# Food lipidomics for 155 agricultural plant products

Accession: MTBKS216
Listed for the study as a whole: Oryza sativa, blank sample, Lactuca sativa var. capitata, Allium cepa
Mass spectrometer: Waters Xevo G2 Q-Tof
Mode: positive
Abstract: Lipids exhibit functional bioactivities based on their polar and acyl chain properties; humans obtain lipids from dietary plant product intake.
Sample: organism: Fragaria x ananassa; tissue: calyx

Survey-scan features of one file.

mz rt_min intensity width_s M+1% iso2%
742.451 1.80 6.3e2 7 - -
356.351 1.80 3.9e2 3 - -
189.161 1.80 3.6e2 3 - -
742.470 1.80 9.7e2 5 73 -
392.297 1.80 3.5e2 4 - -
697.444 1.80 3.3e2 7 - -
547.357 1.81 1.2e3 4 - -
532.354 1.81 1.2e3 4 - -
574.367 1.81 8.4e2 3 - -
533.355 1.81 7.8e2 4 - -
170.126 1.81 6.3e2 8 - -
672.413 1.81 4.5e2 9 - -
603.389 1.81 4.3e2 3 - -
909.562 1.81 3.9e2 3 - -
174.127 1.81 3.6e2 5 - -
620.404 1.83 6.6e2 4 - -
397.252 1.83 5.3e2 4 - -
492.051 1.84 1.5e3 4 - -
492.032 1.84 1.3e3 4 - -
458.367 1.84 1.1e3 5 - -
197.002 1.84 3.4e2 8 - -
602.430 1.84 3.3e2 6 - -
199.175 1.84 3.3e2 5 - -
548.118 1.85 6.7e2 2 - -
357.265 1.85 5.7e2 4 - -
601.414 1.86 6.4e2 3 - -
673.416 1.86 5.4e2 3 - -
449.204 1.87 3.5e2 4 - -
776.475 1.87 8.5e2 5 - -
397.266 1.87 4.0e2 3 - -
631.399 1.88 3.5e2 5 - -
615.241 1.89 1.7e3 3 45 15
619.434 1.89 8.5e2 3 - -
456.352 1.89 5.6e2 2 - -
170.130 1.89 5.5e2 5 - -
854.511 1.89 4.5e2 2 - -
1058.829 1.89 4.1e2 3 - -
664.390 1.89 5.2e2 2 - -
615.404 1.89 3.5e2 5 - -
618.425 1.90 1.3e3 5 - -
1058.077 1.90 3.4e2 2 153 -
207.179 1.90 3.3e2 2 - -
614.236 1.90 1.1e3 5 - -
609.391 1.90 4.4e2 2 - -
1058.328 1.91 6.0e2 6 - -
443.372 1.91 5.9e2 2 - -
620.355 1.91 4.8e2 2 - -
810.498 1.91 4.5e2 1 - -
621.265 1.91 7.6e2 4 - -
474.270 1.91 6.2e2 3 34 -
700.448 1.91 5.8e2 2 - -
277.145 1.91 5.2e2 2 - -
811.483 1.91 3.6e2 2 - -
497.341 1.92 1.0e3 3 - -
501.378 1.92 8.7e2 3 - -
740.453 1.92 5.2e2 2 - -
443.388 1.92 4.0e2 2 - -
190.962 1.92 3.8e2 3 - -
299.250 1.92 3.5e2 2 - -
587.368 1.92 5.3e2 2 - -
409.344 1.92 5.2e2 5 - -
602.420 1.92 5.0e2 3 - -
873.507 1.92 4.1e2 3 - -
732.447 1.93 7.7e2 2 - -
733.450 1.93 6.8e2 4 - -
522.347 1.93 5.0e2 2 - -
621.369 1.93 3.9e2 2 - -
385.327 1.93 4.9e2 4 - -
149.025 1.93 4.1e2 7 - -
872.478 1.94 4.8e2 2 - -
199.171 1.94 4.7e2 6 - -
922.560 1.94 3.5e2 5 - -
430.247 1.95 6.3e2 4 - -
766.460 1.95 5.6e2 4 50 -
319.285 1.95 1.0e3 1 - -
732.459 1.95 6.4e2 1 - -
615.409 1.95 3.7e2 2 - -
441.375 1.96 1.4e3 2 - -
660.423 1.96 4.3e2 4 - -
688.424 1.97 8.2e2 4 - -
233.123 1.97 7.1e2 4 - -
375.272 1.97 6.2e2 3 - -
617.420 1.97 5.8e2 3 - -
323.168 1.97 7.4e2 2 - -
147.933 1.97 7.2e2 4 - -
904.520 1.97 6.9e2 3 - -
905.505 1.97 4.9e2 2 - -
393.277 1.98 1.6e3 3 40 -
616.389 1.98 3.8e2 6 - -
294.193 1.98 3.2e2 2 - -
576.341 1.98 1.1e3 5 - -
767.454 1.98 3.8e2 3 41 -
353.271 1.99 8.1e2 4 - -
702.467 1.99 7.4e2 3 - -
188.959 1.99 6.9e2 21 - -
872.476 1.99 4.7e2 2 - -
722.429 1.99 8.7e2 3 - -
618.417 1.99 6.6e2 3 - -
874.469 1.99 3.2e2 2 - -
616.421 2.00 3.4e2 2 - -
107.070 2.00 3.2e2 2 - -
644.392 2.00 1.2e3 3 - -
189.098 2.00 7.0e2 1 - -
638.407 2.00 6.9e2 3 - -
599.408 2.00 3.8e2 4 - -
274.160 2.01 1.2e3 3 - -
169.132 2.01 6.8e2 1 - -
242.239 2.01 6.5e2 1 - -
471.345 2.01 1.6e3 3 - -
472.343 2.01 8.4e2 2 - -
279.145 2.01 6.1e2 4 - -
601.418 2.01 5.7e2 3 - -
189.094 2.01 7.2e2 3 - -
409.349 2.01 7.0e2 1 - -
645.390 2.01 6.7e2 3 - -
728.445 2.01 4.1e2 3 - -
868.525 2.01 3.6e2 2 - -
601.427 2.02 1.2e3 5 - -
702.479 2.02 9.5e2 3 - -
275.261 2.02 6.7e2 3 - -
583.410 2.02 6.6e2 5 28 -
261.226 2.02 3.7e2 2 - -
581.398 2.02 3.3e2 5 - -
532.309 2.02 1.1e3 2 - -
281.254 2.02 5.4e2 2 - -
181.121 2.02 4.6e2 4 - -
409.343 2.03 7.9e2 1 - -
680.402 2.03 4.8e2 3 - -
502.266 2.03 4.4e2 2 - -
677.914 2.03 3.5e2 2 - -
868.534 2.03 4.3e2 1 - -
644.378 2.03 3.6e2 2 - -
333.223 2.03 3.4e2 1 - -
242.250 2.04 9.9e2 3 - -
149.025 2.04 4.1e2 2 - -
620.440 2.04 1.0e3 3 14 -
678.410 2.05 1.4e3 5 - -
955.774 2.05 6.4e2 2 - -
706.461 2.05 6.0e2 4 - -
601.363 2.05 6.0e2 1 - -
247.243 2.05 5.8e2 2 - -
825.502 2.05 4.3e2 2 55 -
581.410 2.05 4.2e2 2 - -
655.398 2.05 3.6e2 3 - -
686.450 2.05 8.0e2 5 - -
205.193 2.05 5.1e2 3 - -
169.139 2.05 4.8e2 2 - -
273.260 2.05 4.7e2 2 - -
281.250 2.05 3.8e2 3 - -
177.164 2.05 3.3e2 2 - -
190.959 2.05 7.3e2 14 - -
602.432 2.05 4.8e2 3 - -
263.240 2.05 3.8e2 3 - -
301.218 2.05 3.5e2 2 - -
824.496 2.06 7.1e2 3 - -
533.319 2.06 4.0e2 2 - -
170.128 2.06 6.6e2 5 - -
660.425 2.06 4.8e2 4 - -
602.445 2.06 4.1e2 3 - -
707.468 2.06 3.7e2 3 - -
149.934 2.07 8.5e2 3 - -
780.486 2.07 3.9e2 2 - -
299.255 2.07 3.4e2 6 - -
687.455 2.07 3.3e2 5 - -
163.150 2.07 3.3e2 4 - -
718.463 2.08 1.0e3 3 44 -
649.397 2.08 6.4e2 1 - -
309.272 2.08 5.6e2 4 - -
488.288 2.09 9.1e2 5 26 -
599.395 2.09 6.4e2 2 - -
557.350 2.09 5.7e2 2 - -
259.204 2.09 8.8e2 2 - -
635.393 2.09 8.4e2 3 - -
719.479 2.09 5.2e2 3 - -
780.469 2.09 9.8e2 3 - -
170.132 2.09 5.6e2 2 - -
781.484 2.09 4.8e2 3 - -
686.434 2.09 4.0e2 2 - -
556.337 2.10 1.9e3 2 35 -
336.328 2.10 1.1e3 5 - -
324.284 2.10 7.9e2 2 - -
125.109 2.10 5.0e2 1 - -
228.193 2.10 3.2e2 2 - -
649.409 2.10 8.0e2 2 - -
199.164 2.10 5.6e2 2 - -
285.222 2.11 1.5e3 2 - -
171.151 2.11 7.7e2 2 - -
813.511 2.11 4.6e2 5 - -
375.270 2.11 3.3e2 1 - -
402.391 2.11 7.7e2 3 - -
633.401 2.11 3.6e2 2 - -
242.242 2.12 1.3e3 3 - -
600.426 2.12 8.5e2 2 - -
609.271 2.12 7.7e2 4 - -
770.454 2.12 7.0e2 2 - -
676.419 2.12 5.7e2 2 - -
737.456 2.13 6.9e2 4 - -
247.130 2.13 5.6e2 4 - -
771.468 2.13 4.7e2 2 - -
444.264 2.13 4.4e2 4 - -
